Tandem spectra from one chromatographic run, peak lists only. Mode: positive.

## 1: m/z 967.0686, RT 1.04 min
MZ = [112.8918, 176.0078, 188.0687, 204.0402, 210.0546, 226.0262, 227.0764, 551.7913, 555.0413, 615.0108, 666.0696, 713.6097, 752.0059, 769.9367, 770.4663, 821.9278, 875.5350, 907.6329, 922.0065, 923.0046, 923.1132, 964.2189]
int = [127, 138, 171, 108, 116, 80, 99, 106, 87, 135, 97, 91, 112, 89, 116, 85, 97, 114, 999, 119, 106, 114]

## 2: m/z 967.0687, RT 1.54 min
MZ = [291.1982, 311.1662, 321.2221, 548.0341, 629.1455, 629.8737, 652.8842, 666.8394, 684.8276, 713.8381, 717.6564, 745.8533, 749.5494, 757.7623, 760.7859, 783.7989, 907.5011, 921.3384, 922.0082, 922.1893, 923.0168, 924.0172]
int = [76, 86, 80, 97, 71, 65, 69, 78, 61, 92, 90, 63, 84, 71, 101, 164, 67, 97, 999, 143, 279, 65]

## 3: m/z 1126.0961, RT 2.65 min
MZ = [74.9655, 118.0739, 188.0685, 189.0689, 205.0968, 205.1377, 206.1008, 207.1097, 208.0720, 227.0788, 249.0612, 554.1238, 666.0799, 677.4401, 862.3393, 869.2118, 918.1433, 921.9989, 929.7565, 1003.0887, 1012.2952, 1085.2466]
int = [100, 126, 640, 124, 999, 113, 91, 150, 115, 113, 131, 122, 124, 102, 170, 91, 118, 296, 111, 107, 115, 89]

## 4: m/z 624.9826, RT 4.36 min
MZ = [110.0752, 192.0766, 270.0992, 274.9888, 331.3441, 377.0160, 378.0904, 394.0151, 457.9767, 458.2519, 475.9903, 501.2672, 525.9997, 553.9050, 605.9528, 607.0412, 607.9551, 609.9535, 610.9597, 622.0356, 623.0309, 624.9896]
int = [142, 134, 126, 138, 136, 204, 128, 148, 222, 134, 128, 130, 158, 204, 679, 148, 999, 364, 176, 148, 130, 170]

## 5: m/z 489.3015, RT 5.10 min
MZ = [170.1088, 188.0756, 229.1514, 239.1337, 267.2354, 335.0018, 341.1098, 350.9409, 391.2602, 394.1950, 394.7162, 396.2104, 413.2707, 414.2638, 422.1302, 426.2857, 444.3217, 452.2765, 471.2918, 472.2872, 486.2370, 489.3006]
int = [132, 118, 124, 102, 102, 112, 142, 152, 164, 120, 138, 114, 286, 120, 130, 136, 102, 150, 118, 110, 118, 999]

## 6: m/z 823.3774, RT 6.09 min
MZ = [135.0791, 142.9462, 164.9332, 197.8606, 349.3555, 387.1965, 406.1551, 406.2032, 408.9280, 409.1739, 417.2222, 437.1924, 438.1960, 440.0612, 451.8019, 460.2023, 469.0632, 543.3207, 545.1385, 568.1365, 670.2620, 742.2634]
int = [125, 112, 127, 153, 110, 106, 110, 114, 112, 183, 142, 999, 311, 121, 130, 108, 110, 108, 112, 112, 108, 134]

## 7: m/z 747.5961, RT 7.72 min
MZ = [125.0036, 133.0837, 135.1371, 183.8684, 184.0728, 185.0790, 186.0735, 283.1980, 293.3020, 311.2648, 341.2908, 381.2746, 392.2280, 548.3094, 577.5163, 603.5325, 604.5359, 605.5484, 606.5594, 607.5451, 607.5726, 747.6021]
int = [57, 63, 58, 56, 999, 97, 133, 54, 61, 54, 76, 57, 55, 59, 73, 161, 186, 195, 253, 72, 96, 97]

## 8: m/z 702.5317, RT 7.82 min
MZ = [109.0658, 113.1347, 133.0865, 151.0164, 180.7786, 184.0727, 240.7960, 265.1689, 298.1727, 340.2936, 350.2686, 351.2626, 375.6935, 376.3256, 377.2362, 377.2748, 391.2043, 409.2537, 422.2722, 503.3070, 606.5491, 702.5394]
int = [146, 157, 329, 157, 150, 999, 150, 139, 141, 146, 355, 333, 152, 137, 146, 194, 137, 146, 146, 410, 201, 284]

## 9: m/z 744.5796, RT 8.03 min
MZ = [81.0748, 95.0819, 107.0842, 167.8141, 184.0726, 185.0775, 185.1048, 239.2410, 306.2786, 309.3001, 313.1787, 366.1429, 387.1734, 391.3463, 404.0910, 405.3002, 571.8624, 603.5327, 604.5437, 605.5500, 606.5538, 712.7871]
int = [59, 51, 59, 51, 999, 77, 55, 60, 62, 60, 50, 56, 52, 50, 62, 71, 52, 240, 201, 340, 186, 52]

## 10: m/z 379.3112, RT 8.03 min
MZ = [113.0947, 124.9982, 127.0490, 135.0792, 137.1013, 159.1153, 166.0240, 182.0809, 183.0847, 217.1555, 223.1278, 227.0975, 229.1584, 233.0796, 233.1828, 275.1866, 280.1318, 317.2550, 323.3062, 377.2611, 377.2901, 379.3105]
int = [115, 133, 120, 109, 153, 102, 131, 158, 122, 133, 122, 135, 129, 127, 98, 120, 153, 122, 140, 124, 109, 999]

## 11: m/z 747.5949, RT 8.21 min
MZ = [111.1205, 138.0553, 184.0731, 185.0757, 186.0761, 339.2920, 494.5560, 495.5586, 603.5367, 604.5394, 605.5490, 606.5522, 607.5594]
int = [48, 162, 999, 105, 42, 71, 54, 46, 174, 40, 188, 133, 40]

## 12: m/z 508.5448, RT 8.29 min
MZ = [109.1034, 113.0566, 121.1020, 140.0812, 149.1342, 157.0135, 184.0732, 200.2110, 219.1668, 242.1802, 253.2106, 254.2841, 256.2636, 270.2920, 303.2680, 322.3527, 355.3073, 367.1396, 369.3362, 451.3350, 461.3328, 508.5448]
int = [134, 120, 120, 144, 104, 108, 122, 154, 148, 150, 158, 122, 177, 112, 124, 114, 110, 112, 146, 173, 110, 999]

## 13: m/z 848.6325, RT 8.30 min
MZ = [126.0531, 134.0890, 146.0833, 163.9635, 164.9246, 177.1094, 184.0726, 185.0729, 282.2767, 295.2251, 374.3005, 390.1951, 393.2542, 419.3043, 463.3725, 565.1656, 666.6333, 684.6407, 760.5900, 761.5810, 845.7045, 846.7321]
int = [106, 91, 99, 88, 83, 143, 999, 103, 84, 98, 81, 87, 80, 84, 90, 81, 81, 186, 101, 116, 116, 110]

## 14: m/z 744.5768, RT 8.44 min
MZ = [126.0540, 184.0734, 185.0753, 186.0764, 264.2669, 265.2470, 310.3028, 341.1050, 603.5347, 604.5350, 605.5536, 606.5511]
int = [47, 999, 57, 87, 65, 44, 49, 41, 119, 53, 141, 65]

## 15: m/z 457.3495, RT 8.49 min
MZ = [107.0473, 116.1059, 117.0675, 117.0976, 132.0630, 132.0995, 145.1199, 148.1287, 156.1357, 174.1574, 228.1596, 239.1216, 271.0838, 285.2122, 302.2584, 378.3135, 383.3465, 393.0949, 410.3051, 438.3336, 454.4976, 457.3499]
int = [92, 74, 82, 72, 108, 116, 76, 88, 87, 78, 76, 75, 97, 86, 76, 121, 96, 72, 81, 88, 76, 999]

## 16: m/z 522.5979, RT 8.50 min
MZ = [107.0844, 127.1099, 139.0732, 155.0077, 173.0181, 176.0901, 200.0483, 201.1097, 213.1470, 216.0707, 233.1896, 235.2461, 271.3198, 282.3227, 284.1795, 300.1302, 308.3020, 368.2268, 383.3522, 384.3535, 520.5854, 522.5967]
int = [72, 69, 66, 65, 73, 65, 63, 66, 65, 91, 69, 71, 71, 66, 79, 77, 86, 74, 162, 74, 112, 999]

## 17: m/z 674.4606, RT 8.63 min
MZ = [149.0582, 184.0732, 219.1708, 267.1218, 268.1222, 320.2647, 323.1849, 324.1927, 364.2696, 393.0747, 415.1727, 416.1875, 433.1850, 471.2415, 472.2388, 489.2500, 490.2576, 527.3007, 529.2997, 545.3175, 581.2400, 637.2977]
int = [178, 948, 249, 732, 368, 192, 999, 291, 237, 188, 382, 176, 613, 310, 178, 253, 190, 315, 216, 198, 297, 235]

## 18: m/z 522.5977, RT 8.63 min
MZ = [124.0888, 137.0944, 140.0665, 184.0732, 201.0895, 214.1024, 254.1098, 270.3177, 271.3224, 282.1718, 298.3620, 332.9635, 336.1704, 348.3721, 377.2561, 381.3314, 383.3514, 417.3650, 442.4963, 457.3036, 473.3400, 522.5951]
int = [46, 46, 53, 85, 51, 57, 53, 89, 65, 50, 49, 54, 47, 47, 47, 49, 108, 54, 53, 52, 61, 999]

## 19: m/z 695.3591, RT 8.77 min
MZ = [135.0817, 181.0251, 183.8146, 184.0721, 313.2777, 335.2675, 391.2839, 393.0914, 469.1220, 525.1824, 551.5029, 551.5355, 552.4976, 581.2416, 581.3334, 582.2473, 583.2505, 637.3057, 637.4163, 638.3113, 659.2894, 659.3774]
int = [57, 57, 57, 133, 55, 68, 74, 65, 57, 176, 94, 57, 65, 999, 106, 232, 86, 712, 57, 228, 354, 66]

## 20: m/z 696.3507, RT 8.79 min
MZ = [126.0497, 171.1397, 184.0709, 264.2673, 269.1367, 307.2589, 309.1434, 337.0827, 347.2827, 363.2995, 387.2171, 404.3395, 506.3991, 513.5321, 525.1769, 526.1797, 581.2445, 607.3263, 637.3049, 638.3119, 659.2892, 660.2936]
int = [104, 119, 124, 110, 102, 112, 113, 123, 108, 126, 106, 130, 115, 104, 201, 113, 382, 119, 395, 247, 999, 168]

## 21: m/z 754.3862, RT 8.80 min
MZ = [118.0878, 138.0568, 146.9817, 168.0683, 184.0732, 184.1093, 264.2706, 351.2614, 367.1478, 483.5391, 570.5464, 573.4808, 695.5242, 751.4789]
int = [119, 80, 54, 43, 999, 59, 66, 50, 45, 44, 42, 92, 63, 66]

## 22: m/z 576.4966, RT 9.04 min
MZ = [44.9710, 95.0839, 104.1065, 138.9253, 147.0539, 151.1877, 166.9629, 184.0736, 219.1727, 245.2245, 262.1353, 263.1888, 286.2603, 291.2324, 297.2712, 298.3091, 299.3107, 301.1360, 316.3226, 350.1145, 478.3266, 576.4989]
int = [205, 189, 179, 176, 186, 205, 234, 592, 890, 199, 237, 186, 250, 186, 189, 672, 288, 176, 202, 179, 247, 999]

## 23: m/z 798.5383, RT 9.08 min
MZ = [109.0990, 125.0011, 162.9552, 164.9523, 184.0727, 185.0730, 264.2661, 265.2687, 282.2789, 356.3537, 537.5164, 577.5011, 590.5811, 602.5847, 603.5927, 604.5958, 620.5994, 621.4502, 739.4668, 782.6433, 798.5286]
int = [47, 48, 108, 42, 999, 40, 174, 42, 40, 50, 44, 41, 42, 101, 72, 43, 149, 44, 54, 46, 65]

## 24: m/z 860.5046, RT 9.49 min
MZ = [184.0723, 185.0667, 227.1931, 238.0861, 262.0511, 265.9965, 268.0052, 283.0125, 283.9980, 322.0132, 350.2663, 494.5604, 522.5897, 577.5228, 603.5270, 635.2576, 659.6522, 660.6626, 701.6608, 760.5873, 761.5923, 857.7158]
int = [999, 163, 170, 156, 149, 195, 539, 184, 541, 160, 172, 277, 193, 223, 314, 158, 158, 205, 174, 346, 163, 151]

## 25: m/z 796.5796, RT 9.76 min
MZ = [109.0618, 146.9805, 184.0727, 185.0750, 186.0775, 264.2667, 338.3385, 358.3184, 523.5953, 602.5862, 620.5936, 653.5460, 654.5497, 734.5604, 734.5988, 737.4750, 738.4697, 739.4723, 740.4673, 782.6528, 794.6005, 796.5741]
int = [56, 124, 999, 61, 117, 274, 59, 56, 70, 304, 143, 165, 77, 63, 63, 58, 88, 113, 104, 83, 90, 117]

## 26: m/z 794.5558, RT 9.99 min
MZ = [146.9802, 147.0081, 184.0727, 185.0758, 186.0777, 309.1850, 463.3983, 495.5578, 611.4719, 612.4740, 653.5538, 734.5668, 735.4569, 735.5783, 736.4538, 736.5472, 737.4750, 739.4589, 760.5701, 790.6241, 791.5601, 791.6323]
int = [49, 57, 999, 138, 96, 63, 61, 67, 79, 65, 331, 88, 62, 55, 52, 64, 55, 58, 50, 115, 52, 55]

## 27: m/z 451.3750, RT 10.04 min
MZ = [85.1006, 93.0728, 96.0340, 120.0889, 127.0758, 144.0797, 170.2043, 183.1706, 189.1645, 198.2250, 223.2108, 226.2507, 233.2221, 240.2311, 240.2719, 254.2857, 258.2808, 271.2686, 308.3368, 315.1621, 327.1776, 436.4870]
int = [446, 517, 503, 418, 503, 482, 439, 411, 539, 638, 439, 588, 425, 539, 439, 999, 510, 602, 468, 432, 446, 800]

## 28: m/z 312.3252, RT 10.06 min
MZ = [95.0876, 98.9802, 116.1099, 124.0886, 130.1180, 131.0799, 148.0871, 173.0690, 180.0924, 186.0795, 189.1152, 201.1597, 212.1056, 213.1113, 219.2136, 221.1249, 231.1412, 239.1731, 254.1506, 255.1530, 269.1881, 312.3210]
int = [136, 195, 120, 113, 136, 111, 229, 152, 156, 118, 120, 156, 106, 116, 106, 125, 120, 118, 127, 113, 127, 999]

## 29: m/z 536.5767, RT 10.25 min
MZ = [84.0423, 102.0937, 107.0842, 121.0613, 254.2804, 263.2404, 264.2684, 265.3215, 268.2990, 270.2398, 282.3120, 283.2820, 284.2930, 285.2975, 309.2549, 389.3475, 419.4672, 420.3674, 493.5446, 516.1429, 534.5468, 536.5801]
int = [42, 50, 48, 47, 68, 51, 120, 48, 43, 44, 48, 47, 74, 44, 47, 43, 46, 43, 57, 44, 49, 999]

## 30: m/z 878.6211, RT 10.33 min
MZ = [184.0712, 264.2672, 265.2761, 268.0077, 272.2493, 283.9934, 506.4887, 518.4951, 518.7028, 519.4958, 522.5973, 536.5032, 537.5051, 538.5124, 554.5041, 577.5229, 578.5232, 698.5573, 699.5638, 760.5916, 860.6139, 861.6183]
int = [431, 358, 302, 175, 179, 187, 224, 999, 151, 397, 274, 910, 419, 209, 153, 185, 242, 350, 171, 213, 262, 280]

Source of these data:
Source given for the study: Pseudomonas aeruginosa group
Acquired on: maXis
Sample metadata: setting: pH 5; material: sputum culture in artificial CF medium
Data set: WinCF pH Experiments
MassIVE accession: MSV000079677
